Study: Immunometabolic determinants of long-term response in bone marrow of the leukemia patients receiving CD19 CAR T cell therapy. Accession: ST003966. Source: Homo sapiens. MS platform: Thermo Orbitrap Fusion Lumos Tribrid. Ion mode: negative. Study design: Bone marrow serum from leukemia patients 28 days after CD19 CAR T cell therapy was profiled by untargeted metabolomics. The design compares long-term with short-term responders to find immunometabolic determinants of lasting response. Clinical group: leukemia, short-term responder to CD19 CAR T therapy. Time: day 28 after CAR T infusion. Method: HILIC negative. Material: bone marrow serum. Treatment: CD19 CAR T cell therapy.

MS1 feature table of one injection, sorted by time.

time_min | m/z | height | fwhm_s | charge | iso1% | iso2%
2.28 | 197.0432 | 2.2e5 | 29 | - | - | -
2.28 | 202.9576 | 6.2e4 | 17 | - | - | -
2.29 | 288.0128 | 1.8e5 | 232 | - | - | -
2.29 | 375.1793 | 1.2e5 | 20 | - | - | -
2.29 | 185.0819 | 9.3e4 | 70 | - | - | -
2.29 | 248.5817 | 6.5e4 | 7 | - | - | -
2.30 | 94.9807 | 6.3e5 | 61 | - | - | -
2.30 | 405.2651 | 2.3e5 | 13 | 1 | 39 | -
2.30 | 401.0880 | 2.3e5 | 9 | 1 | 22 | -
2.30 | 190.0510 | 1.9e5 | 43 | - | - | -
2.30 | 142.0203 | 1.0e5 | 31 | - | - | -
2.30 | 111.0451 | 9.6e4 | 10 | - | - | -
2.30 | 94.9950 | 8.7e4 | 63 | - | - | -
2.30 | 144.0666 | 7.3e4 | 10 | - | - | -
2.30 | 329.1145 | 6.6e4 | 26 | - | - | -
2.30 | 299.0750 | 6.6e4 | 53 | - | - | -
2.30 | 636.3507 | 6.2e4 | 12 | - | - | -
2.30 | 113.9943 | 6.2e4 | 8 | - | - | -
2.30 | 552.3318 | 6.2e4 | 28 | - | - | -
2.30 | 257.1395 | 6.0e4 | 39 | - | - | -
2.30 | 471.2237 | 5.9e4 | 12 | - | - | -
2.31 | 119.0169 | 1.1e6 | 60 | - | - | -
2.31 | 156.9447 | 6.2e5 | 74 | - | - | -
2.31 | 136.8917 | 5.6e5 | 22 | - | - | -
2.31 | 245.9837 | 3.8e5 | 55 | - | - | -
2.31 | 315.1462 | 3.4e5 | 32 | 1 | 25 | -
2.31 | 115.0150 | 3.0e5 | 9 | - | - | -
2.31 | 145.0870 | 2.5e5 | 23 | - | - | -
2.31 | 135.8947 | 2.0e5 | 22 | - | - | -
2.31 | 121.0444 | 1.4e5 | 27 | - | - | -
2.31 | 212.9108 | 1.4e5 | 16 | - | - | -
2.31 | 173.0913 | 1.3e5 | 24 | - | - | -
2.31 | 355.1586 | 1.2e5 | 9 | - | - | -
2.31 | 214.9653 | 1.2e5 | 13 | - | - | -
2.31 | 337.2363 | 1.1e5 | 15 | - | - | -
2.31 | 178.8152 | 1.0e5 | 14 | - | - | -
2.31 | 383.1898 | 9.9e4 | 9 | - | - | -
2.31 | 76.9700 | 9.3e4 | 64 | - | - | -
2.31 | 132.9002 | 8.4e4 | 22 | - | - | -
2.31 | 141.9363 | 6.9e4 | 13 | - | - | -
2.31 | 311.2229 | 6.4e4 | 11 | - | - | -
2.32 | 255.1140 | 2.3e5 | 23 | - | - | -
2.32 | 227.0925 | 7.7e4 | 35 | - | - | -
2.32 | 253.1080 | 6.4e4 | 13 | - | - | -
2.33 | 228.1605 | 3.1e5 | 18 | - | - | -
2.33 | 86.0247 | 2.0e5 | 20 | - | - | -
2.33 | 146.0459 | 1.8e5 | 20 | - | - | -
2.33 | 186.1136 | 1.5e5 | 53 | - | - | -
2.33 | 246.0750 | 1.4e5 | 14 | - | - | -
2.33 | 171.0663 | 1.3e5 | 17 | - | - | -
2.33 | 214.0581 | 1.2e5 | 11 | - | - | -
2.33 | 100.9259 | 1.2e5 | 51 | - | - | -
2.33 | 254.9610 | 1.2e5 | 14 | - | - | -
2.33 | 80.9651 | 1.1e5 | 103 | - | - | -
2.33 | 215.0019 | 9.6e4 | 25 | - | - | -
2.33 | 232.9790 | 9.2e4 | 10 | - | - | -
2.33 | 157.0506 | 9.1e4 | 33 | - | - | -
2.33 | 287.9755 | 8.7e4 | 18 | - | - | -
2.33 | 152.0353 | 8.6e4 | 17 | - | - | -
2.33 | 353.2162 | 8.2e4 | 51 | - | - | -
2.33 | 297.2800 | 7.3e4 | 46 | - | - | -
2.33 | 341.2067 | 7.2e4 | 8 | - | - | -
2.33 | 314.9279 | 6.8e4 | 13 | - | - | -
2.33 | 201.0769 | 6.3e4 | 6 | - | - | -
2.34 | 294.1792 | 1.0e6 | 42 | - | - | -
2.34 | 148.0404 | 9.6e5 | 63 | - | - | -
2.34 | 220.1469 | 4.1e5 | 31 | - | - | -
2.34 | 143.0713 | 3.9e5 | 15 | - | - | -
2.34 | 99.0087 | 3.2e5 | 16 | - | - | -
2.34 | 313.1646 | 2.4e5 | 50 | - | - | -
2.34 | 72.9931 | 1.6e5 | 30 | - | - | -
2.34 | 173.0819 | 1.5e5 | 12 | - | - | -
2.34 | 104.0099 | 1.4e5 | 83 | - | - | -
2.34 | 187.0976 | 1.3e5 | 21 | - | - | -
2.34 | 214.1449 | 1.2e5 | 16 | - | - | -
2.34 | 195.1391 | 9.1e4 | 57 | - | - | -
2.34 | 299.1865 | 8.8e4 | 24 | - | - | -
2.34 | 325.2020 | 8.4e4 | 15 | - | - | -
2.34 | 221.0308 | 7.6e4 | 18 | - | - | -
2.34 | 243.1238 | 7.0e4 | 18 | - | - | -
2.34 | 174.9546 | 6.7e4 | 13 | - | - | -
2.34 | 203.9731 | 6.3e4 | 38 | - | - | -
2.35 | 172.9579 | 9.6e5 | 12 | - | - | -
2.35 | 232.9247 | 4.5e5 | 12 | - | - | -
2.35 | 185.0011 | 2.3e5 | 15 | - | - | -
2.35 | 194.9059 | 1.9e5 | 39 | - | - | -
2.35 | 167.0350 | 1.7e5 | 12 | - | - | -
2.35 | 207.0510 | 1.7e5 | 44 | - | - | -
2.35 | 461.3124 | 1.3e5 | 11 | - | - | -
2.35 | 187.0513 | 1.2e5 | 46 | - | - | -
2.35 | 524.2786 | 1.1e5 | 14 | - | - | -
2.35 | 186.9982 | 9.9e4 | 14 | - | - | -
2.35 | 215.1288 | 9.7e4 | 19 | - | - | -
2.35 | 130.0662 | 8.9e4 | 10 | - | - | -
2.35 | 71.0502 | 8.9e4 | 13 | - | - | -
2.35 | 445.1145 | 8.7e4 | 6 | - | - | -
2.35 | 283.2726 | 8.3e4 | 33 | - | - | -
2.35 | 185.9625 | 8.3e4 | 62 | - | - | -
2.35 | 277.1443 | 8.0e4 | 41 | - | - | -
2.35 | 249.1861 | 8.0e4 | 36 | - | - | -
